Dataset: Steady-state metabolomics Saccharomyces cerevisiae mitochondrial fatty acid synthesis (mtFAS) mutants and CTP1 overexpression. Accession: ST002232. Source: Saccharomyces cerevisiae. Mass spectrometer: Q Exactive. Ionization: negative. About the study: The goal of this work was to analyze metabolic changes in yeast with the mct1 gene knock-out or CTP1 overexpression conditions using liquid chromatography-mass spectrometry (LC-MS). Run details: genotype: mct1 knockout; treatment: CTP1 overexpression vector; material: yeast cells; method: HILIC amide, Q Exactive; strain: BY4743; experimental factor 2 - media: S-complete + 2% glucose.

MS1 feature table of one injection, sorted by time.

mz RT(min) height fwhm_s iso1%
300.025 2.01 7.4e6 3 -
301.023 2.01 5.2e6 2 -
241.181 2.01 4.9e6 4 -
234.001 2.01 4.0e6 1 -
135.971 2.01 3.9e6 1 -
365.164 2.01 3.9e6 1 -
285.244 2.01 3.0e6 4 -
376.226 2.01 2.7e6 3 -
283.228 2.01 2.4e6 4 -
172.044 2.01 1.5e6 3 -
169.124 2.01 7.8e6 3 17
227.105 2.01 4.7e6 6 -
475.198 2.01 4.2e6 4 -
509.289 2.01 3.9e6 3 43
228.034 2.01 3.5e6 3 -
251.105 2.01 3.0e6 7 -
489.213 2.01 2.3e6 4 -
472.198 2.01 2.2e6 5 -
185.119 2.01 1.8e6 3 -
208.063 2.01 1.8e6 15 -
489.370 2.01 1.7e6 3 -
159.103 2.01 1.7e6 6 -
244.084 2.01 1.6e6 6 -
291.045 2.02 4.0e6 3 -
213.067 2.02 2.6e6 2 -
629.169 2.02 2.4e6 4 -
227.165 2.02 2.3e6 4 -
214.110 2.02 2.2e6 7 -
370.083 2.02 1.8e6 4 -
293.212 2.02 1.8e6 5 -
150.056 2.02 1.6e6 5 -
82.030 2.02 6.3e6 6 -
107.038 2.02 3.4e6 3 -
160.071 2.02 1.6e6 8 -
267.100 2.03 2.4e6 3 -
170.073 2.03 2.3e6 7 -
227.069 2.03 2.1e6 6 -
279.111 2.03 2.0e6 4 -
226.085 2.03 2.0e6 11 -
176.094 2.03 1.9e6 7 -
276.100 2.03 1.9e6 10 -
291.111 2.03 1.9e6 5 -
293.127 2.03 1.7e6 11 -
309.122 2.03 1.5e6 3 -
268.132 2.03 1.5e6 3 -
185.047 2.03 3.4e6 9 -
209.155 2.04 4.4e6 4 -
238.109 2.04 3.4e6 4 -
168.103 2.04 3.2e6 4 -
121.029 2.04 2.6e6 4 -
253.145 2.04 2.5e6 3 -
482.261 2.04 1.7e6 4 -
113.025 2.04 1.6e6 7 -
427.322 2.04 1.0e7 3 34
151.099 2.04 2.0e6 6 -
253.121 2.04 1.9e6 9 -
643.435 2.04 1.6e6 4 -
110.073 2.04 1.6e6 5 -
218.105 2.04 1.6e6 15 -
257.212 2.05 3.5e6 3 -
246.044 2.05 2.1e6 5 -
259.191 2.05 2.1e6 3 -
287.083 2.05 1.5e6 8 -
481.257 2.05 5.7e6 4 -
297.161 2.05 1.8e6 3 -
582.270 2.06 5.0e6 2 21
431.258 2.06 4.1e6 3 28
213.150 2.06 3.8e6 3 -
277.123 2.06 2.8e6 3 -
483.274 2.06 2.2e6 3 -
148.063 2.06 2.9e6 11 -
254.116 2.06 2.2e6 2 -
175.099 2.06 1.8e6 6 -
265.121 2.06 1.5e6 7 -
84.029 2.07 1.7e6 5 -
133.016 2.07 1.5e6 3 -
243.197 2.07 9.4e6 3 14
235.088 2.07 8.1e6 3 -
450.263 2.07 6.3e6 3 -
714.509 2.07 4.1e6 4 36
459.312 2.07 3.0e6 2 -
167.108 2.07 2.4e6 3 -
137.061 2.07 1.8e6 3 -
108.046 2.07 1.6e6 8 -
457.332 2.08 5.4e6 2 40
285.207 2.08 5.3e6 5 22
174.079 2.08 5.0e6 13 -
433.307 2.08 4.4e6 2 -
443.171 2.08 4.0e6 3 -
197.083 2.08 3.2e6 8 -
211.098 2.08 2.4e6 3 -
257.116 2.08 2.0e6 14 -
226.110 2.08 2.0e6 7 -
257.052 2.08 2.0e6 3 -
263.105 2.08 1.7e6 8 -
280.132 2.08 1.7e6 5 -
269.116 2.08 1.7e6 4 -
241.121 2.08 1.6e6 10 -
123.068 2.08 1.5e6 2 -
279.077 2.08 1.5e6 3 -
116.051 2.08 1.5e6 8 -
82.041 2.08 4.6e6 3 -
115.031 2.08 4.2e6 9 -
106.045 2.08 2.5e6 3 -
119.037 2.08 2.0e6 13 -
119.049 2.08 1.7e6 13 -
93.010 2.08 8.2e6 7 -
89.015 2.08 8.1e6 8 -
155.037 2.08 7.1e6 9 -
120.021 2.08 6.3e6 1 -
111.020 2.08 3.0e6 3 -
123.020 2.08 2.8e6 8 -
118.005 2.08 2.4e6 2 -
176.998 2.08 1.8e6 4 -
102.010 2.08 1.7e6 11 -
119.045 2.08 1.6e6 13 -
807.504 2.09 8.3e6 3 39
805.488 2.09 4.8e6 3 40
443.317 2.09 2.2e6 2 -
835.535 2.09 2.1e6 3 41
199.134 2.09 1.8e6 4 -
211.088 2.10 5.3e6 2 -
445.187 2.10 4.3e6 2 23
121.030 2.10 4.2e6 1 -
753.457 2.10 3.7e6 2 49
197.031 2.10 3.1e6 3 -
150.989 2.10 3.1e6 3 -
171.103 2.10 3.1e6 3 -
215.165 2.10 3.1e6 3 -
302.985 2.10 3.0e6 2 -
131.072 2.10 2.5e6 4 -
172.041 2.10 2.5e6 6 -
355.176 2.10 1.8e6 3 -
336.045 2.10 1.7e6 3 -
465.145 2.10 1.5e6 3 -
337.123 2.10 1.5e6 3 -
81.046 2.10 3.7e6 9 -
82.030 2.11 5.8e6 2 -
111.057 2.11 5.1e6 2 -
164.083 2.11 4.5e6 3 -
723.410 2.11 4.4e6 3 39
203.094 2.11 3.2e6 19 -
176.083 2.11 2.7e6 18 -
751.441 2.11 2.5e6 3 40
697.394 2.11 1.7e6 3 -
531.273 2.11 2.6e6 3 -
121.030 2.11 2.4e6 3 -
167.062 2.12 9.3e6 3 11
686.477 2.12 3.6e6 3 44
226.007 2.12 2.1e6 3 -
188.083 2.12 1.8e6 15 -
771.530 2.13 7.5e6 3 42
597.305 2.14 8.7e6 10 33
774.530 2.14 8.3e6 3 49
788.546 2.14 6.3e6 2 47
480.310 2.14 3.6e6 3 35
492.310 2.14 1.9e6 4 34
124.041 2.14 1.9e6 8 -
134.895 2.16 3.4e6 2 -
496.269 2.17 5.0e6 8 -
618.309 2.17 3.3e6 4 30
435.252 2.17 3.0e6 6 24
82.041 2.17 2.2e6 2 -
582.342 2.17 1.6e6 2 -
82.030 2.18 4.3e6 2 -
135.057 2.18 4.2e6 23 -
82.030 2.20 4.1e6 2 -
94.030 2.20 2.0e6 28 -
82.954 2.20 7.9e6 3 -
464.278 2.20 5.3e6 6 -
564.350 2.20 4.6e6 5 -
82.041 2.21 3.0e6 3 -
540.332 2.22 6.1e6 5 31
537.331 2.22 5.0e6 6 -
554.345 2.22 4.5e6 6 -
180.078 2.22 1.7e6 12 -
178.062 2.23 2.3e6 14 -
139.052 2.23 1.8e6 15 -
147.057 2.23 2.2e6 17 -
174.067 2.24 4.0e6 29 -
82.041 2.24 3.5e6 2 -
215.094 2.24 2.2e6 17 -
129.046 2.24 1.8e6 19 -
201.078 2.24 3.9e6 30 -
138.068 2.24 3.6e6 20 -
591.281 2.25 2.7e6 8 -
124.016 2.26 2.1e6 3 -
538.332 2.27 2.2e6 5 -
480.299 2.27 2.2e6 4 -
569.273 2.27 9.5e6 5 30
571.289 2.27 8.9e6 5 29
407.220 2.27 8.4e6 6 22
590.277 2.27 8.0e6 7 -
452.280 2.27 5.4e6 8 32
101.025 2.27 1.8e6 11 -
612.316 2.27 1.7e6 2 -
433.236 2.27 1.6e6 6 -
186.067 2.27 1.6e6 14 -
146.073 2.28 8.7e6 18 -
82.030 2.28 4.7e6 3 -
